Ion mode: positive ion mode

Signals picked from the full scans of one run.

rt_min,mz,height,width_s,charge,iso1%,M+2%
11.09,177.950,1.2e4,45,-,-,-
11.09,248.897,5.4e3,14,-,-,-
11.10,279.903,3.3e3,3,-,-,-
11.10,195.959,5.4e3,45,-,-,-
11.12,155.978,4.7e3,8,-,-,-
11.14,279.913,3.6e3,2,-,-,-
11.14,272.929,3.4e3,3,-,-,-
11.15,219.896,5.9e3,3,-,-,-
11.17,277.860,3.6e3,5,-,-,-
11.18,218.148,1.0e4,3,-,-,-
11.18,247.894,4.2e3,3,-,-,-
11.19,231.904,3.6e3,2,-,-,-
11.19,290.946,3.5e3,3,-,-,-
11.20,155.977,4.5e3,3,-,-,-
11.21,276.895,5.9e3,4,-,-,-
11.21,219.899,5.4e3,6,-,-,-
11.21,261.895,4.1e3,3,-,-,-
11.22,218.151,1.1e4,20,1,16,-
11.26,260.925,4.3e3,8,-,-,-
11.27,237.074,3.5e3,8,-,-,-
11.28,218.977,5.1e3,2,-,-,-
11.28,220.023,3.7e3,3,-,-,-
11.29,248.897,4.0e3,2,-,-,-
11.30,261.898,4.2e3,4,-,-,-
11.30,231.904,3.8e3,3,-,-,-
11.30,155.976,4.5e3,3,-,-,-
11.31,259.892,3.9e3,2,-,-,-
11.33,260.922,4.3e3,11,-,-,-
11.33,218.974,4.9e3,4,-,-,-
11.34,219.896,5.4e3,14,-,-,-
11.34,200.994,6.9e3,11,-,-,-
11.35,259.895,3.4e3,2,-,-,-
11.36,232.927,5.3e3,11,-,-,-
11.36,130.015,3.4e3,11,-,-,-
11.37,248.897,3.8e3,9,-,-,-
11.37,272.929,3.6e3,3,-,-,-
11.37,248.900,3.5e3,3,-,-,-
11.38,279.907,4.4e3,3,-,-,-
11.38,290.941,5.2e3,5,-,-,-
11.38,261.898,3.6e3,4,-,-,-
11.40,185.114,5.9e3,50,-,-,-
11.40,111.968,5.7e3,14,-,-,-
11.40,144.999,3.2e3,9,-,-,-
11.41,220.023,4.2e3,7,-,-,-
11.44,261.895,3.6e3,8,-,-,-
11.44,279.907,3.8e3,2,-,-,-
11.45,279.089,5.7e3,3,1,24,-
11.45,144.999,3.2e3,5,-,-,-
11.47,290.945,5.1e3,18,-,-,-
11.49,218.974,4.4e3,3,-,-,-
11.49,261.898,3.7e3,4,-,-,-
11.50,77.037,1.7e4,1,-,-,-
11.50,198.939,1.6e4,1,-,-,-
11.50,188.919,1.6e4,2,-,-,-
11.50,100.110,1.1e4,1,-,-,-
11.50,231.904,8.8e3,7,-,-,-
11.50,229.143,4.5e3,6,-,-,-
11.50,192.940,4.0e3,2,-,-,-
11.50,464.808,3.7e3,2,-,-,-
11.51,255.942,9.6e3,32,-,-,-
11.51,200.996,6.4e3,7,-,-,-
11.51,272.933,4.3e3,6,-,-,-
11.51,216.086,3.5e3,4,-,-,-
11.51,230.889,9.9e3,29,-,-,-
11.52,260.925,3.2e3,3,-,-,-
11.53,220.023,4.2e3,2,-,-,-
11.56,219.899,4.5e3,10,-,-,-
11.56,145.000,3.4e3,7,-,-,-
11.57,260.922,3.7e3,4,-,-,-
11.57,279.907,3.4e3,3,-,-,-
11.58,257.979,4.9e3,3,-,-,-
11.58,261.898,3.6e3,5,-,-,-
11.59,279.089,5.2e3,3,-,-,-
11.60,279.910,4.1e3,2,-,-,-
11.62,241.979,3.3e3,3,-,-,-
11.68,273.955,1.2e4,5,-,-,-
11.68,247.894,3.5e3,3,-,-,-
11.68,145.000,3.4e3,6,-,-,-
11.71,231.907,4.6e3,6,-,-,-
11.72,273.951,1.3e4,58,-,-,-
11.73,220.023,5.1e3,11,-,-,-
11.73,176.974,3.1e3,3,-,-,-
11.73,219.899,3.9e3,6,-,-,-
11.73,272.933,3.6e3,4,-,-,-
11.75,237.074,4.4e3,36,-,-,-
11.76,279.092,5.7e3,10,-,-,-
11.78,220.169,3.8e3,4,-,-,-
11.78,307.911,3.2e3,6,-,-,-
11.78,279.907,4.1e3,13,-,-,-
11.78,219.896,3.6e3,2,-,-,-
11.81,220.023,5.3e3,4,-,-,-
11.81,145.002,3.4e3,2,-,-,-
11.81,273.955,1.2e4,3,-,-,-
11.83,218.974,3.7e3,3,-,-,-
11.83,241.976,3.5e3,7,-,-,-
11.85,272.933,4.1e3,5,-,-,-
11.88,279.910,3.5e3,3,-,-,-
11.89,218.974,3.9e3,3,-,-,-
11.90,145.000,3.6e3,8,-,-,-
11.92,241.979,3.3e3,6,-,-,-
11.92,255.006,3.4e3,2,-,-,-
11.92,185.559,3.2e3,39,-,-,-
11.93,279.092,5.5e3,3,-,-,-
11.94,307.907,3.2e3,9,-,-,-
11.94,274.961,3.2e3,5,-,-,-
11.97,279.089,5.0e3,3,-,-,-
